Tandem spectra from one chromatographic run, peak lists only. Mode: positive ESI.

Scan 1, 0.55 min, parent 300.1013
50.993 4
82.074 5
96.066 5
149.169 5
185.043 10
282.091 12
300.101 100

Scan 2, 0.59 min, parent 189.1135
84.081 6
86.096 8
110.000 6
139.087 11
141.103 9
143.118 6
160.076 13
172.076 7
189.115 100

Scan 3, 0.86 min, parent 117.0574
57.935 100
58.066 35
59.074 28
76.933 33
80.945 23

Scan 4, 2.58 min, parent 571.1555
78.914 5
146.060 24
148.039 10
172.039 100
173.145 4
199.060 15
223.984 4
314.715 4
346.094 7

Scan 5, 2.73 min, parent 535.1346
66.916 5
96.034 4
116.049 5
138.017 5
146.060 14
172.039 100
178.991 5
274.075 7
302.071 12
315.076 29
316.370 5
319.070 6
343.072 47
361.082 61

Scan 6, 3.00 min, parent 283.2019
70.065 13
82.065 86
84.081 100
95.086 7
98.060 10
130.086 32
147.044 22
148.047 27
154.123 7
156.139 8
202.160 6
219.185 28
237.196 63
283.204 57

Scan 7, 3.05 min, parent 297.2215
85.065 28
95.085 15
157.101 20
159.117 20
171.116 28
195.116 16
197.133 20
209.132 36
215.143 21
223.148 35
251.179 100
253.196 17
269.190 18
279.211 45

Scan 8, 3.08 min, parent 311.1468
126.055 2
137.006 10
145.146 1
154.032 2
171.813 1
208.042 17
311.146 100

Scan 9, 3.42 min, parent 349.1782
197.132 3
229.134 20
240.101 3
243.136 4
244.119 5
257.128 100
257.152 5
271.143 10
285.149 4
286.131 4
299.139 84
303.159 4
317.150 10
331.165 11

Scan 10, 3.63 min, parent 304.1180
138.091 2
213.110 5
215.125 3
216.085 4
229.093 3
230.100 3
230.137 15
241.105 3
243.110 5
244.116 21
257.128 6
258.133 100
260.147 3
286.127 99

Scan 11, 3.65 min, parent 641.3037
146.057 19
176.789 7
201.054 14
232.094 53
279.149 9
309.130 71
311.172 14
323.092 10
341.123 23
355.163 100
437.242 18
486.206 35
609.278 17
618.674 9

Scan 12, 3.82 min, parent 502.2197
124.076 3
138.091 19
180.102 3
229.097 7
243.112 3
275.102 8
284.115 6
289.118 7
345.144 100
348.132 67
446.955 2
452.361 2
453.073 2
470.747 3

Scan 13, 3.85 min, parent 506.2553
60.061 5
123.972 6
378.160 6
393.268 6
408.289 100
426.301 16
485.287 6
506.259 51

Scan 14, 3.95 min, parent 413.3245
84.081 1
85.925 1
145.101 2
253.198 2
400.172 2
413.324 100

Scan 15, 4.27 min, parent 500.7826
98.096 5
380.331 100
381.335 26

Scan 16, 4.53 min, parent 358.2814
81.070 18
95.085 13
101.060 8
105.070 8
107.086 8
109.101 15
119.086 8
121.101 16
135.117 11
148.120 10
149.132 9
216.182 11
262.188 13
358.282 100

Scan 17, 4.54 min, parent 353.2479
81.070 17
95.085 18
105.070 15
131.085 14
145.101 25
157.101 33
159.117 17
161.133 44
183.117 17
199.148 14
211.149 13
225.163 14
271.170 16
353.245 100

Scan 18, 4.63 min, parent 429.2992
81.070 61
84.081 58
95.086 100
109.101 76
120.044 62
121.101 100
147.116 83
161.132 67
213.165 55
396.333 62

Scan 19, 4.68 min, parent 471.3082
69.070 7
81.070 14
84.081 13
95.085 14
107.085 8
109.101 13
121.101 10
133.101 9
145.101 9
161.132 8
382.319 10
420.664 7
453.293 9
471.306 100

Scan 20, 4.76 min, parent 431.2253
81.070 6
95.085 7
105.070 5
107.086 6
109.101 8
119.086 5
133.101 5
161.133 7
175.149 5
271.206 9
395.294 9
413.266 12
413.310 7
431.224 100

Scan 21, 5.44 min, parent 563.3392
115.036 3
277.089 66
471.293 32
563.340 100

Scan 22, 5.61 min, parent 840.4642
57.070 3
62.060 16
119.086 4
155.010 3
243.773 2
254.248 3
285.242 100
365.208 6
408.252 13
426.262 9
529.013 2
553.868 2
599.814 2
617.763 3

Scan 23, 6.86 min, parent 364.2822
77.032 67
93.070 72
95.086 100
112.974 62
218.202 82

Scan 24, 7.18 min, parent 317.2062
57.034 1
57.071 1
62.982 58
69.034 2
81.033 2
95.085 2
98.984 19
104.993 7
105.999 1
109.028 7
127.039 2
173.021 4
207.004 5
317.206 100

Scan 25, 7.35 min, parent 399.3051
81.070 9
95.086 11
99.035 6
107.086 7
109.101 9
119.086 7
121.101 6
135.117 14
147.117 14
149.132 7
191.180 8
367.130 7
381.316 9
399.308 100

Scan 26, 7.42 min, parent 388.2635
86.060 100
98.060 8
119.086 25
129.070 11
131.085 31
143.085 8
145.101 35
157.101 73
159.117 24
171.117 19
185.132 10
197.132 9
242.154 5
388.261 53

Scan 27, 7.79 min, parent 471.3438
115.103 3
148.997 21
201.152 3
205.023 33
255.862 3
291.274 4
343.091 3
363.286 21
425.242 4
471.346 100

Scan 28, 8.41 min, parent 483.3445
50.042 5
80.015 6
188.070 11
410.447 8
483.342 100

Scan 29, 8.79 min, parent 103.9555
58.066 8
60.081 6
62.929 100

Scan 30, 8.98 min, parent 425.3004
69.070 6
71.050 6
81.070 10
83.086 7
93.070 5
95.086 12
107.085 12
109.101 16
121.101 11
123.117 11
147.117 10
149.132 7
159.117 10
425.300 100

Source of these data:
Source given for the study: environmental samples
Mass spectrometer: Q Exactive
Run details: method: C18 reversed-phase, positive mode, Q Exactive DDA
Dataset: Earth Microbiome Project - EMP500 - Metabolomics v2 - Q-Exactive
